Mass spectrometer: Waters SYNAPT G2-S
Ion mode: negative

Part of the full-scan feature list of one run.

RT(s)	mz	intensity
621	478.293	1.0e6
621	578.217	1.3e5
621	281.248	2.7e4
621	546.279	1.3e4
621	723.370	9.0e3
621	874.485	6.8e3
621	522.318	4.9e3
621	576.223	4.3e3
622	878.587	1.5e4
622	999.636	6.7e3
623	301.166	5.1e3
624	566.345	2.0e5
624	506.324	1.1e5
624	638.274	1.3e4
624	436.282	8.7e3
624	455.264	6.6e3
629	592.324	5.3e3
631	249.150	1.0e4
631	536.298	7.4e3
633	524.298	2.0e4
633	624.350	7.2e3
633	504.308	6.9e3
635	824.541	2.0e4
636	319.231	6.5e4
636	632.355	4.2e3
637	466.293	1.9e4
637	642.360	5.7e3
640	802.557	1.2e5
640	800.541	1.1e4
640	638.366	3.7e3
641	554.345	1.0e4
641	494.324	6.0e3
642	894.546	1.5e4
644	818.565	4.5e3
644	744.543	3.6e3
645	321.227	4.3e3
646	895.550	8.0e3
647	804.562	1.3e4
650	742.536	3.5e4
650	836.415	1.4e4
651	642.360	5.2e4
652	283.110	3.5e3
653	489.276	8.0e3
654	480.309	8.1e4
654	580.233	1.2e4
654	283.264	6.9e3
655	743.539	1.4e4
657	457.279	6.7e3
658	612.350	1.6e4
658	568.361	1.4e4
658	508.339	7.3e3
661	301.217	6.5e5
661	865.499	6.3e4
661	928.588	5.8e4
661	736.490	5.4e4
661	924.557	5.3e4
661	257.227	4.0e4
661	595.317	2.8e4
661	952.586	1.2e4
661	922.576	7.9e3
661	369.204	7.7e3
661	1058.775	7.7e3
661	920.562	6.3e3
661	712.490	5.6e3
662	489.259	1.8e5
666	480.308	6.5e5
666	580.233	8.8e4
666	277.217	5.1e4
666	283.264	1.6e4
669	312.254	5.2e3
670	864.444	1.4e4
670	594.340	4.7e3
672	828.571	1.2e4
672	816.440	8.0e3
673	568.360	6.5e4
673	508.339	4.1e4
674	506.324	7.6e3
675	315.232	1.4e4
675	904.587	9.4e3
675	865.448	7.5e3
675	634.371	4.2e3
676	327.233	1.7e6
676	790.536	4.7e5
676	714.505	3.8e5
676	283.243	2.3e5
676	740.521	1.5e5
676	764.520	1.4e5
676	621.332	7.1e4
676	890.461	3.6e4
676	814.430	3.4e4
676	876.557	2.8e4
676	898.577	2.5e4
676	926.569	1.9e4
676	840.446	1.4e4
676	950.572	1.3e4
676	338.269	1.1e4
676	817.499	1.1e4
676	819.513	9.5e3
676	191.180	7.3e3
676	774.541	6.4e3
